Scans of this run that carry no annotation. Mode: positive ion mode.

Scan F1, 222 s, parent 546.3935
ProductMz | Rel. Int.
--- | ---
55.0563 | 1
59.0671 | 1
83.0884 | 3
89.1160 | 1
100.1124 | 26
165.0915 | 3
184.0726 | 2
417.1402 | 1
418.1758 | 1
447.2239 | 1
512.3447 | 16
529.3517 | 2
529.4037 | 1
529.4443 | 3
546.3952 | 100

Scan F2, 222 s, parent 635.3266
ProductMz | Rel. Int.
--- | ---
59.0666 | 1
163.1100 | 2
215.1407 | 1
219.1756 | 3
241.1947 | 2
271.2054 | 2
279.1144 | 3
297.1269 | 1
335.1793 | 1
361.0921 | 2
361.1213 | 1
467.1426 | 6
523.2028 | 14
579.2606 | 17
617.1742 | 1
618.1802 | 1
635.3254 | 100

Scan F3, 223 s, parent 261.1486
ProductMz | Rel. Int.
--- | ---
98.9757 | 100
99.9730 | 8
99.9818 | 22
99.9879 | 3
140.0036 | 72
141.0040 | 41
158.9977 | 68
159.0225 | 7
159.0344 | 33
159.9994 | 37
160.0315 | 4
160.0418 | 18
177.0784 | 7
200.0210 | 4
201.0629 | 56
220.0551 | 12

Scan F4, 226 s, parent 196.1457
ProductMz | Rel. Int.
--- | ---
69.9644 | 16
71.9412 | 7
73.0292 | 3
112.0532 | 18
113.9508 | 97
137.1086 | 4
141.9558 | 3
154.0569 | 6
154.0944 | 25
154.9785 | 100
155.0114 | 3
161.0794 | 6
168.1467 | 7
179.0961 | 8
196.1470 | 33

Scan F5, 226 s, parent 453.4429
ProductMz | Rel. Int.
--- | ---
59.0632 | 100
83.0925 | 30
88.1136 | 8
240.1588 | 97
354.2353 | 63
366.2163 | 64
393.2018 | 16
435.4298 | 52
436.3766 | 52
436.3943 | 52
453.4442 | 71

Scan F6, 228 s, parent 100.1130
ProductMz | Rel. Int.
--- | ---
53.0422 | 3
55.0581 | 100
83.0877 | 73
100.1140 | 63

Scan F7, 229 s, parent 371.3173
ProductMz | Rel. Int.
--- | ---
55.0583 | 12
59.0626 | 100
83.0898 | 6
88.1141 | 30
100.1092 | 13
100.1184 | 10
101.0613 | 23
111.0460 | 17
129.0572 | 48
147.0628 | 12
259.1900 | 21
266.9986 | 32
354.2398 | 24
355.0644 | 58

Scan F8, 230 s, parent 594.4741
ProductMz | Rel. Int.
--- | ---
100.1129 | 15
109.1032 | 1
123.1196 | 1
133.0630 | 1
173.1346 | 1
179.1747 | 1
203.1809 | 1
277.2190 | 1
279.2339 | 9
477.3491 | 1
487.0496 | 6
513.4532 | 2
523.4579 | 3
559.4777 | 15
577.2776 | 3
577.4540 | 1
577.4875 | 11
594.4751 | 100

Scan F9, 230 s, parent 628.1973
ProductMz | Rel. Int.
--- | ---
207.0330 | 8
223.0632 | 24
241.0741 | 2
266.9991 | 18
281.0517 | 18
297.0833 | 7
341.0175 | 16
355.0698 | 89
371.1014 | 100
389.1107 | 3
429.0887 | 17
445.1214 | 27
593.1570 | 7
611.1700 | 4
628.1941 | 67

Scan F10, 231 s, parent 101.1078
ProductMz | Rel. Int.
--- | ---
54.0455 | 8
55.0582 | 50
56.0619 | 83
59.0622 | 27
59.0716 | 7
60.0457 | 3
83.0882 | 8
84.0916 | 100

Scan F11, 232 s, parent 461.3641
ProductMz | Rel. Int.
--- | ---
100.1134 | 5
101.1157 | 3
119.0828 | 4
139.0780 | 3
153.0529 | 18
179.1255 | 7
205.1239 | 13
207.1777 | 6
235.1244 | 8
373.2383 | 8
378.2189 | 10
416.2081 | 5
417.3542 | 22
419.3424 | 3
419.3641 | 18
443.3491 | 17
461.3643 | 100

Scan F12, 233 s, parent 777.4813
ProductMz | Rel. Int.
--- | ---
100.1149 | 4
179.1053 | 6
184.0703 | 6
219.1746 | 35
346.1696 | 4
524.2762 | 14
617.1765 | 6
618.1788 | 10
630.3061 | 5
648.3218 | 10
648.3380 | 12
673.3852 | 5
704.3858 | 9
717.4288 | 7
733.3925 | 5
759.5031 | 8
760.4914 | 5
777.4838 | 100

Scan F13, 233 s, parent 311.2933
ProductMz | Rel. Int.
--- | ---
57.0723 | 8
71.0900 | 7
84.0827 | 7
95.0821 | 3
123.1172 | 2
127.0882 | 9
153.0509 | 6
168.1216 | 4
182.1309 | 4
212.1363 | 2
228.0973 | 5
228.1772 | 8
239.2384 | 40
253.1561 | 8
269.1533 | 11
294.1793 | 4
294.2006 | 17
311.2929 | 100

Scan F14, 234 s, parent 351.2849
ProductMz | Rel. Int.
--- | ---
84.0825 | 7
100.1156 | 8
127.0890 | 11
166.0618 | 4
196.1404 | 11
197.1309 | 11
209.1691 | 8
222.1224 | 5
238.1540 | 9
252.1755 | 6
267.1472 | 9
268.0962 | 4
268.1956 | 4
309.1552 | 8
309.1842 | 10
309.2264 | 5
333.3153 | 8
351.2894 | 100

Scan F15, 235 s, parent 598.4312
ProductMz | Rel. Int.
--- | ---
100.1127 | 2
133.0648 | 2
317.1719 | 4
318.1853 | 7
405.3744 | 94
429.3655 | 4
447.3941 | 6
471.3778 | 4
499.3963 | 2
527.4859 | 11
545.3853 | 12
545.4935 | 32
563.5004 | 27
581.3856 | 5
581.4045 | 9
581.5187 | 30
598.4267 | 100

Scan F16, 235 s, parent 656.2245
ProductMz | Rel. Int.
--- | ---
100.1137 | 3
371.1157 | 5
542.1411 | 2
596.4033 | 4
597.4050 | 1
597.4343 | 2
611.3412 | 2
639.2968 | 2
639.3232 | 26
656.2247 | 100

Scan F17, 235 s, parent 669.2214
ProductMz | Rel. Int.
--- | ---
59.0627 | 15
119.0922 | 1
219.1764 | 17
413.2934 | 3
565.2650 | 5
596.3777 | 13
607.1868 | 4
609.0941 | 1
609.1586 | 7
609.1986 | 1
669.2230 | 100

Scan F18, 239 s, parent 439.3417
ProductMz | Rel. Int.
--- | ---
69.0715 | 9
133.0715 | 6
239.1509 | 91
278.1450 | 28
281.2619 | 38
299.2680 | 19
315.3052 | 100
319.1879 | 20
333.3134 | 57
351.3314 | 79
395.3532 | 90

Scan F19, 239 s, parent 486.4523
ProductMz | Rel. Int.
--- | ---
55.0556 | 3
59.0610 | 4
83.0844 | 11
88.1121 | 42
100.1140 | 100
139.1180 | 6
299.1728 | 17
387.1695 | 3
399.2499 | 25
413.2815 | 3
426.3728 | 3
451.3518 | 3
469.3586 | 11
486.4553 | 100

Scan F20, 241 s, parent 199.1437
ProductMz | Rel. Int.
--- | ---
97.0391 | 9
98.9638 | 12
98.9771 | 34
114.0307 | 11
116.9517 | 23
138.9687 | 6
139.0847 | 11
157.0992 | 24
157.9743 | 71
158.0107 | 22
181.1123 | 9
199.1455 | 100

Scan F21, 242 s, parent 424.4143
ProductMz | Rel. Int.
--- | ---
83.0871 | 6
89.0624 | 9
100.1133 | 60
101.1199 | 4
133.0866 | 11
177.1102 | 4
180.1788 | 10
208.1718 | 20
239.1516 | 52
323.2165 | 4
325.1516 | 7
325.2845 | 100
364.2563 | 5
364.3183 | 4
406.3129 | 4
407.3458 | 38
407.3900 | 8
424.4163 | 48

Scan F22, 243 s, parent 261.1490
ProductMz | Rel. Int.
--- | ---
79.0580 | 4
98.9770 | 100
99.9805 | 25
139.0068 | 13
140.0006 | 40
141.0051 | 35
141.0402 | 3
158.9970 | 26
159.0330 | 8
159.9956 | 31
160.0364 | 22
177.0710 | 6
200.0251 | 9
200.0630 | 3
201.0609 | 15
220.0928 | 10

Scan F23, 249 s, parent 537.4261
ProductMz | Rel. Int.
--- | ---
59.0628 | 26
88.1122 | 4
281.0555 | 7
282.0553 | 5
337.2007 | 3
417.2894 | 17
433.2686 | 3
433.2982 | 27
436.2342 | 3
438.3563 | 5
438.4021 | 4
450.2681 | 3
477.2153 | 11
477.3071 | 12
477.3381 | 12
504.1030 | 3
520.2330 | 6
537.4265 | 100

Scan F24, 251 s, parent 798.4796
ProductMz | Rel. Int.
--- | ---
100.1155 | 1
119.0853 | 2
149.0224 | 5
167.0377 | 3
184.0726 | 7
261.1512 | 2
279.1570 | 2
285.1619 | 1
391.2846 | 30
431.2343 | 1
565.2987 | 5
678.2185 | 1
699.3802 | 12
738.3484 | 3
780.5379 | 5
780.5624 | 3
780.5988 | 3
798.4743 | 100

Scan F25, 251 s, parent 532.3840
ProductMz | Rel. Int.
--- | ---
71.0854 | 7
119.0897 | 2
120.0866 | 4
129.0547 | 4
133.0625 | 3
149.1313 | 5
221.1197 | 6
251.1473 | 2
307.3114 | 2
351.2548 | 24
352.2618 | 60
353.3058 | 5
370.3283 | 12
412.2745 | 15
473.3602 | 5
515.3521 | 17
532.3785 | 100

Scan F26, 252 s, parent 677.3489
ProductMz | Rel. Int.
--- | ---
59.0628 | 12
558.1676 | 2
616.1750 | 6
617.1816 | 80
617.4339 | 5
677.3505 | 100

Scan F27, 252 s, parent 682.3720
ProductMz | Rel. Int.
--- | ---
88.1127 | 6
119.0850 | 11
133.0656 | 13
235.1454 | 6
237.1636 | 15
279.1224 | 6
307.1171 | 9
411.1707 | 5
411.1819 | 6
429.1884 | 6
441.1917 | 8
441.2140 | 5
531.2725 | 7
545.2511 | 9
545.2751 | 5
619.3967 | 6
641.2799 | 100
665.3520 | 91

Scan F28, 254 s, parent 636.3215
ProductMz | Rel. Int.
--- | ---
563.2313 | 3
589.2847 | 10
619.2960 | 100
636.3251 | 11

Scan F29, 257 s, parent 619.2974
ProductMz | Rel. Int.
--- | ---
117.0170 | 1
507.1820 | 3
559.1890 | 12
560.1472 | 2
560.1706 | 2
563.2263 | 3
589.2887 | 26
619.3045 | 100

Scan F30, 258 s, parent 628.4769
ProductMz | Rel. Int.
--- | ---
100.1164 | 1
119.0845 | 4
133.0633 | 2
135.0845 | 2
177.0907 | 26
355.0756 | 2
355.2102 | 2
371.1051 | 6
415.2229 | 1
415.2406 | 5
453.3577 | 1
477.3694 | 1
485.3408 | 1
541.2867 | 2
569.3627 | 5
611.4300 | 38
611.4932 | 5
628.4769 | 100

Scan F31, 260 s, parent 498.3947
ProductMz | Rel. Int.
--- | ---
100.1125 | 30
133.0988 | 4
199.0708 | 9
299.1620 | 22
316.9097 | 4
341.3120 | 3
344.9385 | 6
372.9729 | 45
378.2825 | 5
385.0140 | 8
399.2529 | 100
403.0163 | 4
413.2797 | 4
463.1088 | 6
463.3736 | 4
463.4151 | 8
481.3542 | 16
481.4317 | 4

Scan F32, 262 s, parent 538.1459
ProductMz | Rel. Int.
--- | ---
147.0633 | 2
191.0034 | 2
207.0305 | 45
223.0628 | 88
280.1585 | 5
281.0512 | 100
282.0741 | 3
297.0839 | 18
299.0587 | 19
326.9692 | 2
341.0068 | 6
401.0195 | 3
431.0757 | 4
503.1011 | 6
521.0898 | 4
521.1202 | 46
538.1467 | 40

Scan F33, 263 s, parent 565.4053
ProductMz | Rel. Int.
--- | ---
133.0997 | 4
157.1033 | 3
159.0842 | 4
175.0609 | 4
233.0991 | 3
283.2021 | 3
295.2110 | 3
356.0686 | 4
361.2550 | 5
372.0949 | 4
372.1121 | 3
413.3254 | 5
427.3023 | 8
431.3320 | 9
478.2173 | 3
485.3228 | 4
548.3291 | 5
565.4036 | 100

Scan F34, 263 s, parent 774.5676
ProductMz | Rel. Int.
--- | ---
184.0729 | 24
756.5524 | 83
774.5577 | 100

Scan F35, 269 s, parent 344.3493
ProductMz | Rel. Int.
--- | ---
88.1157 | 2
98.9833 | 5
100.1157 | 3
152.0648 | 5
153.0708 | 2
174.9942 | 9
215.0288 | 4
228.0967 | 2
229.1005 | 3
251.0015 | 5
251.0501 | 4
327.0117 | 17
327.0780 | 92
327.2047 | 5
344.3510 | 100

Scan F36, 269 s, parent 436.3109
ProductMz | Rel. Int.
--- | ---
57.0747 | 4
71.0872 | 5
113.1346 | 4
149.0225 | 85
161.1311 | 6
167.0373 | 17
261.1501 | 5
279.1487 | 8
279.1623 | 6
337.2266 | 8
338.2433 | 5
374.2645 | 8
374.2848 | 8
376.2883 | 100
391.2861 | 85
419.1637 | 91
419.3010 | 6
419.3170 | 23

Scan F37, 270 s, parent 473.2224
ProductMz | Rel. Int.
--- | ---
147.0208 | 11
147.1169 | 4
165.0309 | 5
210.9915 | 3
229.0029 | 4
305.0328 | 5
361.0974 | 12
417.1592 | 100
473.2231 | 47

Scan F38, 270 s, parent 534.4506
ProductMz | Rel. Int.
--- | ---
83.0895 | 5
100.1133 | 22
281.1695 | 9
305.2123 | 5
319.2468 | 7
351.2554 | 6
377.0899 | 9
397.0500 | 8
414.2787 | 6
417.1564 | 6
433.1614 | 26
435.3496 | 60
439.1337 | 17
452.3849 | 6
474.2740 | 10
474.3109 | 9
499.2282 | 6
534.4546 | 100

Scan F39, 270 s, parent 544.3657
ProductMz | Rel. Int.
--- | ---
55.0573 | 5
83.0887 | 18
100.1131 | 100
184.0697 | 7
422.1048 | 11
484.1164 | 21
484.2122 | 8

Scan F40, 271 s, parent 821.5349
ProductMz | Rel. Int.
--- | ---
184.0715 | 6
219.1750 | 18
350.1718 | 44
385.1638 | 5
568.3381 | 45
603.3098 | 3
730.4370 | 5
761.5279 | 2
762.4774 | 4
786.5050 | 100
804.4997 | 7

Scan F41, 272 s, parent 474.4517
ProductMz | Rel. Int.
--- | ---
147.0203 | 11
147.1167 | 3
148.0236 | 3
148.1199 | 2
165.0310 | 5
210.9918 | 3
229.0020 | 5
305.0338 | 4
306.0359 | 3
361.0950 | 5
362.1003 | 11
417.1594 | 27
418.1631 | 100

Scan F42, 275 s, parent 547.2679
ProductMz | Rel. Int.
--- | ---
59.0658 | 14
491.2132 | 4
547.2695 | 100

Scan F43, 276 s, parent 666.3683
ProductMz | Rel. Int.
--- | ---
279.1152 | 2
335.1783 | 2
433.1542 | 3
453.1233 | 3
509.1866 | 11
565.2495 | 9
621.3119 | 100
666.3683 | 96

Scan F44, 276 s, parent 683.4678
ProductMz | Rel. Int.
--- | ---
336.1798 | 2
337.1833 | 3
454.1249 | 3
455.1302 | 4
500.4437 | 2
509.1795 | 3
510.1913 | 11
511.1916 | 15
566.2606 | 4
567.2585 | 14
621.3082 | 4
622.3151 | 16
623.3163 | 100
624.4399 | 4

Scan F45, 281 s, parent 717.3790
ProductMz | Rel. Int.
--- | ---
56.0506 | 1
96.0808 | 1
97.0768 | 35
124.9970 | 1
184.0743 | 43
537.5134 | 1
616.1537 | 2
616.1851 | 6
618.1854 | 1
621.3027 | 4
622.3275 | 2
643.2797 | 3
644.3071 | 2
659.2832 | 3
699.2520 | 1
699.5517 | 1
717.3769 | 100

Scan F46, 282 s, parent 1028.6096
ProductMz | Rel. Int.
--- | ---
391.2834 | 2
509.1845 | 5
565.2477 | 7
621.3095 | 100
638.3383 | 31
1028.6128 | 10

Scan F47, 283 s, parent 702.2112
ProductMz | Rel. Int.
--- | ---
149.0463 | 2
207.0322 | 4
223.0629 | 13
266.9984 | 13
281.0499 | 18
297.0830 | 9
315.0940 | 3
341.0174 | 28
355.0712 | 62
371.1018 | 54
429.0885 | 43
445.1203 | 36
503.1088 | 2
519.1379 | 3
643.2947 | 4
644.2950 | 7
667.1774 | 13
702.2138 | 100

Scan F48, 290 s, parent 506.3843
ProductMz | Rel. Int.
--- | ---
88.0777 | 45
88.1138 | 100
100.1136 | 6
116.1089 | 3
268.1890 | 2
404.3615 | 3
407.2323 | 3
446.3717 | 2
489.2481 | 8

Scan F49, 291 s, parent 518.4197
ProductMz | Rel. Int.
--- | ---
83.0878 | 5
100.1137 | 57
419.3148 | 2
518.4200 | 100

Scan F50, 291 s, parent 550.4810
ProductMz | Rel. Int.
--- | ---
88.0806 | 3
88.1140 | 26
100.1141 | 6
155.0728 | 4
165.0911 | 14
380.2143 | 5
399.3108 | 3
429.3761 | 9
433.3642 | 5
451.2728 | 3
463.4290 | 3
490.2553 | 6
497.4437 | 5
515.4309 | 6
515.4617 | 3
533.2786 | 3
533.4753 | 4
550.4800 | 100

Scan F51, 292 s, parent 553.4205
ProductMz | Rel. Int.
--- | ---
59.0649 | 19
88.1084 | 2
88.1223 | 1
100.1143 | 4
133.0685 | 3
159.1231 | 2
184.0737 | 2
287.1302 | 3
401.1139 | 3
454.3274 | 3
454.3662 | 4
500.4613 | 3
500.4818 | 2
518.4614 | 2
518.4807 | 6
535.4086 | 4
536.4731 | 7
553.4174 | 100

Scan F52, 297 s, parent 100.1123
ProductMz | Rel. Int.
--- | ---
53.0418 | 4
55.0576 | 100
83.0875 | 74
100.1138 | 62

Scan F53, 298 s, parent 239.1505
ProductMz | Rel. Int.
--- | ---
59.0552 | 15
77.0433 | 9
84.0814 | 13
105.0304 | 17
110.0223 | 25
112.0468 | 16
127.0508 | 53
128.0363 | 13
155.0457 | 25
155.0785 | 24
156.0862 | 9
163.0746 | 100
169.0971 | 9
170.0790 | 28
180.9761 | 22
197.0855 | 28
197.1007 | 47
197.1391 | 43

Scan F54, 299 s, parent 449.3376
ProductMz | Rel. Int.
--- | ---
59.0633 | 68
100.1083 | 2
350.3199 | 2
350.3488 | 11
352.1702 | 3
416.3558 | 4
431.3928 | 3
432.3857 | 3
449.3364 | 100

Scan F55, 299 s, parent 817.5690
ProductMz | Rel. Int.
--- | ---
163.1114 | 12
179.1058 | 32
219.1742 | 67
235.1700 | 3
308.1203 | 5
346.1735 | 4
364.1886 | 13
470.2305 | 31
526.2919 | 26
576.2733 | 10
582.3541 | 19
632.3307 | 37
688.3954 | 100
744.4565 | 56
757.5457 | 2
800.5189 | 57
814.9403 | 3

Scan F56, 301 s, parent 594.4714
ProductMz | Rel. Int.
--- | ---
55.0554 | 1
100.1145 | 29
101.1091 | 2
397.3787 | 8
443.3165 | 1
477.3880 | 3
594.4774 | 100

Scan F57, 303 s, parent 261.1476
ProductMz | Rel. Int.
--- | ---
98.9769 | 100
99.9788 | 21
127.0807 | 4
140.0020 | 40
141.0054 | 6
141.0400 | 4
158.9932 | 17
159.0326 | 29
160.0011 | 20
160.0359 | 26
178.0573 | 20
200.0210 | 15
200.0657 | 16
201.0601 | 5
216.1311 | 7
219.1241 | 5
220.0946 | 5
261.1487 | 6

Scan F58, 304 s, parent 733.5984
ProductMz | Rel. Int.
--- | ---
184.0732 | 28
675.5433 | 100
733.5960 | 16

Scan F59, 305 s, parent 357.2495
ProductMz | Rel. Int.
--- | ---
79.0525 | 1
83.0810 | 1
86.0989 | 2
118.9156 | 10
133.0656 | 4
135.1180 | 2
162.9466 | 26
166.0620 | 3
222.0181 | 6
236.2377 | 10
236.2508 | 2
252.1641 | 3
254.1403 | 1
264.2661 | 9
297.1148 | 3
340.1881 | 1
348.2439 | 40
357.2484 | 100

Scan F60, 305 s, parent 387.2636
ProductMz | Rel. Int.
--- | ---
59.0619 | 3
86.1016 | 3
118.9230 | 2
156.0656 | 3
162.9457 | 10
173.1298 | 9
184.0782 | 8
215.1367 | 4
222.0181 | 13
236.2365 | 6
239.1403 | 3
327.0808 | 15
348.2431 | 26
348.7393 | 5
357.2501 | 100
357.7568 | 9
370.1990 | 3
387.2670 | 12

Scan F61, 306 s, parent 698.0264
ProductMz | Rel. Int.
--- | ---
146.9822 | 3
492.4747 | 3
514.4584 | 71
515.4615 | 22
638.4476 | 100
639.4519 | 36
667.8977 | 2
695.3256 | 3
698.0276 | 19

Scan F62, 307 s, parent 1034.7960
ProductMz | Rel. Int.
--- | ---
514.4545 | 4
514.4741 | 2
638.4550 | 16
644.2938 | 4
697.5231 | 100
993.9991 | 2
1034.7870 | 53

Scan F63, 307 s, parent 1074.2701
ProductMz | Rel. Int.
--- | ---
104.1078 | 3
638.4301 | 5
638.4509 | 8
639.4640 | 3
675.5482 | 11
697.5240 | 100
698.5409 | 43
699.5445 | 4
776.4796 | 24
952.4845 | 9
1043.2784 | 32
1074.2803 | 97

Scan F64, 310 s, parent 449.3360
ProductMz | Rel. Int.
--- | ---
59.0634 | 60
84.0820 | 2
350.1745 | 4
350.3398 | 14
362.2331 | 2
366.2196 | 2
419.2489 | 7
449.3405 | 100

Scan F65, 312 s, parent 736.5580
ProductMz | Rel. Int.
--- | ---
184.0736 | 20
678.5067 | 100
736.5594 | 28

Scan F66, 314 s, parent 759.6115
ProductMz | Rel. Int.
--- | ---
184.0737 | 26
701.5596 | 100
759.6049 | 20

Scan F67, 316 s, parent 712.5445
ProductMz | Rel. Int.
--- | ---
184.0732 | 34
500.4835 | 3
518.4904 | 5
540.4782 | 18
664.4629 | 31
701.5582 | 100
702.5540 | 5
712.5406 | 86

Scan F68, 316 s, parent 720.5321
ProductMz | Rel. Int.
--- | ---
100.1127 | 3
518.4903 | 2
621.3482 | 100
690.9930 | 3
720.5316 | 29

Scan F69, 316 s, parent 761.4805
ProductMz | Rel. Int.
--- | ---
184.0730 | 23
185.0762 | 6
186.0761 | 4
219.1761 | 9
444.2092 | 2
540.4758 | 7
616.1791 | 2
632.3268 | 5
664.4781 | 4
680.4230 | 3
688.3884 | 4
701.9963 | 3
702.5614 | 16
703.5674 | 100
723.5487 | 16
731.5170 | 11
744.4605 | 7
761.4837 | 11

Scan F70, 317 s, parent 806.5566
ProductMz | Rel. Int.
--- | ---
184.0735 | 19
222.0891 | 1
537.3479 | 2
550.3513 | 2
606.4130 | 2
621.4325 | 2
650.4371 | 1
660.4548 | 1
660.4774 | 1
661.4680 | 30
662.4763 | 1
665.4661 | 1
706.4667 | 2
724.5458 | 6
748.5524 | 10
760.5514 | 2
803.9935 | 1
806.5569 | 100

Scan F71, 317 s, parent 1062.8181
ProductMz | Rel. Int.
--- | ---
184.0776 | 11
540.4944 | 3
599.4958 | 4
664.4686 | 12
665.4521 | 4
697.5179 | 3
698.5527 | 4
699.5602 | 9
701.5469 | 33
701.5752 | 26
702.5536 | 4
723.5469 | 72
724.5417 | 5
724.5637 | 11
725.5312 | 5
725.5516 | 6
1004.6169 | 4
1062.8268 | 100

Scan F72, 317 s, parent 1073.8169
ProductMz | Rel. Int.
--- | ---
540.4783 | 3
664.4632 | 12
723.5430 | 100
724.5479 | 6
1073.8191 | 77

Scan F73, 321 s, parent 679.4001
ProductMz | Rel. Int.
--- | ---
59.0635 | 44
184.0721 | 100
185.0800 | 30
186.0777 | 14
621.3438 | 16
621.3652 | 6

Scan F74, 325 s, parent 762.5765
ProductMz | Rel. Int.
--- | ---
184.0731 | 23
576.5139 | 3
689.5674 | 4
704.5211 | 100
762.5774 | 74

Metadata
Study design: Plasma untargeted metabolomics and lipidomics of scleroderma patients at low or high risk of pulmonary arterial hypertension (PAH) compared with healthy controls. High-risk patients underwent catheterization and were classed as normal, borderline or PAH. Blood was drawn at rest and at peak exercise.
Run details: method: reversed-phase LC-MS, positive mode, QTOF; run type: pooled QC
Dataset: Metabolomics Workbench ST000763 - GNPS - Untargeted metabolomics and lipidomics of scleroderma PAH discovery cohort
